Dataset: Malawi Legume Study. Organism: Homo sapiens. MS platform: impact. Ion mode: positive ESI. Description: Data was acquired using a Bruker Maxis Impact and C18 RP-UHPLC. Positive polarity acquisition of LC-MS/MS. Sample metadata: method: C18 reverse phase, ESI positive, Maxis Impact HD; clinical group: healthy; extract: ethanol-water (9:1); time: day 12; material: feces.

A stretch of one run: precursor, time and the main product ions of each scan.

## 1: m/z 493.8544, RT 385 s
81.0306 : 7
104.1065 : 28
117.0941 : 8
124.9991 : 9
184.0747 : 100
258.1072 : 6
353.3047 : 6
385.6797 : 5
418.8927 : 6
487.1682 : 7

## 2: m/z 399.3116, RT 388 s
85.0282 : 21
86.0357 : 10
99.9880 : 12
155.0986 : 10
239.2435 : 15
241.1480 : 10
310.3136 : 19
338.1016 : 11
360.2847 : 10
399.3094 : 100

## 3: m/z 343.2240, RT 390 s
95.0901 : 6
106.0545 : 6
147.0410 : 4
152.0428 : 4
163.0775 : 13
175.0108 : 6
270.1392 : 4
283.2642 : 5
341.2709 : 24
343.2224 : 100

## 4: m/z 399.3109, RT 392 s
85.0269 : 7
162.0157 : 4
215.0350 : 4
269.0222 : 5
309.2643 : 7
337.1169 : 5
341.2703 : 3
356.9997 : 7
397.2932 : 6
399.3079 : 100

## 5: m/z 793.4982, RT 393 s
184.0699 : 8
337.0996 : 6
343.2253 : 10
689.4357 : 8
701.4797 : 10
747.4975 : 11
748.4978 : 6
789.5801 : 10
791.6095 : 6
793.4997 : 100

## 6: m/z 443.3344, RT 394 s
155.0692 : 8
156.0748 : 4
192.9715 : 5
206.0796 : 4
228.1195 : 5
263.9645 : 6
399.2287 : 5
429.1465 : 5
440.8698 : 6
443.3326 : 100

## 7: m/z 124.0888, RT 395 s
83.0615 : 3
101.0165 : 3
124.0872 : 100

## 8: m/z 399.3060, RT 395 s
85.0286 : 7
125.0319 : 2
147.1205 : 2
179.0172 : 2
228.0718 : 2
236.2872 : 2
347.9689 : 3
364.7016 : 3
377.0046 : 2
399.3087 : 100

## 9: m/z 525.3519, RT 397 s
88.0383 : 19
104.1045 : 16
117.0877 : 12
184.0709 : 56
260.0541 : 12
341.3046 : 42
509.4133 : 21
522.3489 : 14
523.3418 : 15
525.3535 : 100

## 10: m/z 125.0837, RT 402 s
84.9589 : 100
85.0430 : 41

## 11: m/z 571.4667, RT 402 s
89.0607 : 39
133.0863 : 100
158.9338 : 16
177.1081 : 17
313.0729 : 16
313.2450 : 22
313.2765 : 94
371.2262 : 67
372.2334 : 29
569.3195 : 20

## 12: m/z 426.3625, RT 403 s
85.0276 : 40
95.0851 : 8
151.1462 : 10
213.1128 : 6
237.1129 : 6
240.1216 : 6
251.0397 : 6
355.2248 : 5
401.2334 : 6
426.3566 : 100

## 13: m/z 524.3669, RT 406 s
104.1087 : 12
167.9732 : 6
184.0732 : 100
185.0772 : 8
340.2860 : 5
341.2672 : 6
341.3067 : 18
421.2715 : 5
522.3588 : 13
524.3666 : 34

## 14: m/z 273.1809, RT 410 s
81.0700 : 13
85.0990 : 14
111.1169 : 10
134.0634 : 8
172.0963 : 8
190.1238 : 11
230.1441 : 17
250.2362 : 8
271.3245 : 8
273.1806 : 100

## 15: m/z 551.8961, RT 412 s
104.1085 : 44
117.0914 : 56
184.0742 : 100
186.1245 : 74
233.1766 : 78
286.9238 : 44
411.1911 : 41
437.2125 : 43
548.3775 : 45
549.3707 : 53

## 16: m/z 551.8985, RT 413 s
117.0920 : 94
147.1111 : 52
155.0116 : 73
175.1323 : 89
181.0918 : 61
184.0704 : 77
186.1223 : 69
215.1476 : 100
428.8799 : 87
544.3985 : 56

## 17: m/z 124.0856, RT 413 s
80.0489 : 2
84.0484 : 2
124.0875 : 100

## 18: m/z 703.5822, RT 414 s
184.0749 : 100
185.0737 : 6
263.2507 : 3
405.1158 : 2
506.0123 : 3
548.5343 : 3
560.5088 : 3
564.5096 : 3
566.5566 : 14
703.5786 : 14

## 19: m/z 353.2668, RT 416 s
77.0073 : 4
159.0111 : 5
184.0732 : 5
277.2179 : 5
313.2825 : 4
324.3333 : 5
331.3115 : 9
338.3491 : 5
351.3151 : 5
353.2677 : 100

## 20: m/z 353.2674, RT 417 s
145.0351 : 4
184.0752 : 9
268.0145 : 4
281.0913 : 4
293.1358 : 4
331.2990 : 8
338.3466 : 5
343.2669 : 4
351.2055 : 6
353.2669 : 100

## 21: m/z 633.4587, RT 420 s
150.1387 : 9
283.2517 : 9
369.2835 : 9
437.2151 : 10
470.7883 : 9
493.4289 : 12
494.4919 : 20
547.2376 : 10
631.4651 : 10
633.4532 : 100

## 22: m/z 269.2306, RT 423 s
81.0658 : 29
85.1032 : 32
121.0989 : 41
135.0027 : 26
143.0860 : 25
147.9659 : 30
171.1214 : 43
187.1653 : 34
230.1429 : 52
269.2269 : 100

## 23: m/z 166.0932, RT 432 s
85.0391 : 7
111.1187 : 6
120.9814 : 4
123.0903 : 4
124.0873 : 100
125.0855 : 8
148.0860 : 4
149.0868 : 7

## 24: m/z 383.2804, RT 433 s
80.9452 : 8
123.0416 : 8
145.0491 : 9
203.1295 : 6
296.2756 : 6
300.2761 : 6
300.3234 : 8
381.2730 : 7
381.3295 : 8
383.2750 : 100

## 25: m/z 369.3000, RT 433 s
95.0892 : 8
132.0007 : 6
164.1190 : 7
241.1176 : 7
291.1707 : 7
324.3349 : 6
339.2117 : 7
367.1477 : 6
367.2205 : 9
369.3010 : 100

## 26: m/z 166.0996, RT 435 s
83.0569 : 6
85.0370 : 6
107.0460 : 5
123.9486 : 8
124.0876 : 85
125.0711 : 7
125.0871 : 4
137.0750 : 5
148.0875 : 8
166.0975 : 100

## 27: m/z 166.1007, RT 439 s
107.0609 : 5
108.0047 : 2
124.0873 : 53
125.0720 : 7
129.0023 : 6
148.0875 : 11
149.0705 : 2
166.0990 : 100

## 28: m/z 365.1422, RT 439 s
149.0264 : 8
151.0966 : 8
158.9792 : 9
159.0874 : 6
170.9983 : 7
305.7016 : 6
323.1418 : 6
338.2343 : 5
363.1930 : 8
365.1367 : 100

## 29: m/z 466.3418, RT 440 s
80.9476 : 38
98.9928 : 42
183.0386 : 38
294.3177 : 100
295.3252 : 58
296.3216 : 37
377.3739 : 36
423.2855 : 36
427.2079 : 39
448.3133 : 42

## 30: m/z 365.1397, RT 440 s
121.0880 : 8
163.0744 : 7
199.1514 : 9
226.9543 : 9
243.1088 : 8
244.1033 : 7
258.1673 : 8
279.9106 : 7
280.0961 : 8
365.1349 : 100

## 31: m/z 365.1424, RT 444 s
100.0751 : 5
175.0737 : 5
189.0002 : 6
221.1233 : 6
253.9238 : 6
254.8538 : 6
264.2817 : 8
296.9068 : 5
347.1952 : 7
365.1380 : 100

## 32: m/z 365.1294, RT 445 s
95.0835 : 53
179.1215 : 47
185.0857 : 42
241.2834 : 93
264.2689 : 100
293.8114 : 70
320.1548 : 47
363.2148 : 67
363.3096 : 91

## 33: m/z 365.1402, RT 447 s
115.0728 : 4
160.1013 : 3
164.9317 : 4
219.0737 : 3
292.1116 : 4
296.1955 : 3
301.2191 : 3
347.0978 : 3
348.3020 : 4
365.1374 : 100

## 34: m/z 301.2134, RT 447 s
81.0709 : 2
85.1034 : 2
95.0892 : 2
240.2450 : 4
257.2523 : 3
258.2216 : 1
258.2537 : 15
259.2596 : 2
276.2616 : 7
301.2130 : 100

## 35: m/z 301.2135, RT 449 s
117.0909 : 1
240.2413 : 4
241.2402 : 1
257.2527 : 2
258.2525 : 12
259.2502 : 1
275.2621 : 1
276.2646 : 7
277.2706 : 2
301.2128 : 100

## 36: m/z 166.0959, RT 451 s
76.0107 : 5
84.0462 : 5
84.8748 : 6
107.0594 : 5
124.0881 : 100
125.0893 : 11
138.0864 : 4
148.0898 : 5
149.0722 : 4
166.0983 : 81

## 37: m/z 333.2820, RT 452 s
91.0555 : 8
121.0976 : 9
124.0879 : 8
149.0634 : 100
150.0636 : 10
152.1133 : 8
167.1047 : 9
292.2625 : 15
314.1965 : 8
333.2774 : 39

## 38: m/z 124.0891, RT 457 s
83.0616 : 1
84.0556 : 1
107.0583 : 1
124.0883 : 100

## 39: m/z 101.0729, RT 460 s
79.0198 : 8
83.0858 : 13
98.0082 : 8
101.0720 : 100

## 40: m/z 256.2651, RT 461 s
80.9468 : 4
84.0820 : 5
105.0703 : 5
147.0565 : 5
173.0842 : 5
211.0978 : 5
233.9025 : 5
234.1160 : 5
239.2645 : 4
256.2673 : 100

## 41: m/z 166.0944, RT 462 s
80.9473 : 3
84.0498 : 8
107.0584 : 3
124.0872 : 78
148.0813 : 5
148.0996 : 4
150.0710 : 3
164.1157 : 3
166.0974 : 100

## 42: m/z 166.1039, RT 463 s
81.0490 : 4
85.0432 : 4
95.0492 : 4
123.0890 : 4
124.0884 : 100
124.1211 : 4
125.0715 : 6
125.0864 : 5
148.0877 : 9
150.0686 : 5

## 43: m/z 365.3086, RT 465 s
90.9808 : 49
99.1232 : 25
130.0520 : 20
148.9792 : 22
149.0225 : 43
158.9640 : 21
181.0832 : 28
275.0868 : 24
363.2982 : 21
365.3094 : 100

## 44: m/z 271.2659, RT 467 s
80.9478 : 26
117.0942 : 35
123.1172 : 31
139.1149 : 42
148.0915 : 71
170.0314 : 28
228.0866 : 33
230.1477 : 100
231.1518 : 36
232.2791 : 51

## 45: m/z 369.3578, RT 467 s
81.0693 : 20
135.1190 : 19
147.1170 : 12
151.1474 : 13
189.1616 : 13
203.1828 : 15
229.1570 : 14
328.3206 : 10
367.1535 : 17
369.3564 : 100

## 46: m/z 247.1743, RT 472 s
81.0701 : 8
124.0878 : 100
125.0899 : 8
128.0459 : 7
133.0625 : 10
148.0847 : 13
150.0528 : 10
189.1088 : 7
212.1472 : 11
221.1565 : 7

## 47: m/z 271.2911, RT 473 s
138.9790 : 44
148.0891 : 44
149.0677 : 100
173.0826 : 62
188.9771 : 40
230.1295 : 67
230.1497 : 90
232.1269 : 63
243.1172 : 42
247.2354 : 50

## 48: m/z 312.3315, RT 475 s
88.0764 : 8
149.0631 : 39
157.1285 : 8
197.0831 : 8
247.2423 : 9
270.2814 : 30
272.1570 : 7
288.0772 : 9
310.1349 : 10
312.3303 : 100

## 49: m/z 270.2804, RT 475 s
175.0977 : 5
214.2152 : 4
229.1513 : 5
230.1220 : 5
230.1430 : 4
244.1669 : 6
251.1033 : 6
255.1241 : 4
270.2830 : 100

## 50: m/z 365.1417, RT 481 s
83.0838 : 4
124.0817 : 3
168.0424 : 4
205.1954 : 4
239.0770 : 3
243.1018 : 5
289.1437 : 3
289.1880 : 4
363.0934 : 3
365.1388 : 100

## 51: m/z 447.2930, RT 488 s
125.0580 : 5
161.0911 : 4
187.0385 : 46
187.2195 : 5
188.0451 : 6
199.0745 : 4
202.9704 : 4
329.1401 : 5
445.2583 : 10
447.2915 : 100

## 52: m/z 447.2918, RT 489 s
187.0398 : 58
188.0447 : 8
205.0528 : 5
226.9532 : 5
333.1084 : 3
424.7269 : 4
444.3373 : 3
445.2420 : 16
445.3400 : 3
447.2926 : 100

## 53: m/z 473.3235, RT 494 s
184.8910 : 10
249.0703 : 35
305.1342 : 35
306.1363 : 12
361.1984 : 78
362.1980 : 24
417.2618 : 56
418.2639 : 11
471.3333 : 13
473.3224 : 100

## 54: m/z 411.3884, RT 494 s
95.0782 : 6
109.1025 : 100
127.1159 : 26
137.0561 : 7
184.8939 : 6
197.0835 : 6
267.2743 : 12
275.2286 : 8
285.2897 : 8
301.1472 : 6

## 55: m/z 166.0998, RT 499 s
81.0437 : 3
84.0469 : 2
124.0880 : 59
125.0694 : 5
125.0911 : 4
137.0832 : 2
148.0880 : 9
149.0303 : 2
149.0776 : 2
166.0998 : 100

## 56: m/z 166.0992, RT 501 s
82.0265 : 3
84.0462 : 3
108.0519 : 4
124.0481 : 4
124.0886 : 88
125.0863 : 6
139.0645 : 3
148.0921 : 6
150.0657 : 3
166.1013 : 100

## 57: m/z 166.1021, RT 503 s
83.0650 : 3
84.0646 : 3
107.0593 : 2
124.0875 : 65
125.0859 : 14
126.0545 : 3
126.0861 : 3
148.0892 : 10
162.9863 : 3
166.0999 : 100

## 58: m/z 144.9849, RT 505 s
86.0436 : 3
104.0483 : 12
121.9679 : 100
123.9652 : 6
131.9625 : 10
144.9855 : 25

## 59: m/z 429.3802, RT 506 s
90.9822 : 4
158.9651 : 3
173.1355 : 3
184.8955 : 5
226.9506 : 5
411.3682 : 5
427.2264 : 3
427.3149 : 12
427.3678 : 3
429.3790 : 100

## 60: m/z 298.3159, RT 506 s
97.1004 : 9
165.1677 : 6
174.1050 : 9
176.1192 : 8
184.7781 : 7
184.8727 : 5
184.8927 : 20
282.2072 : 11
283.1772 : 7
298.3172 : 100
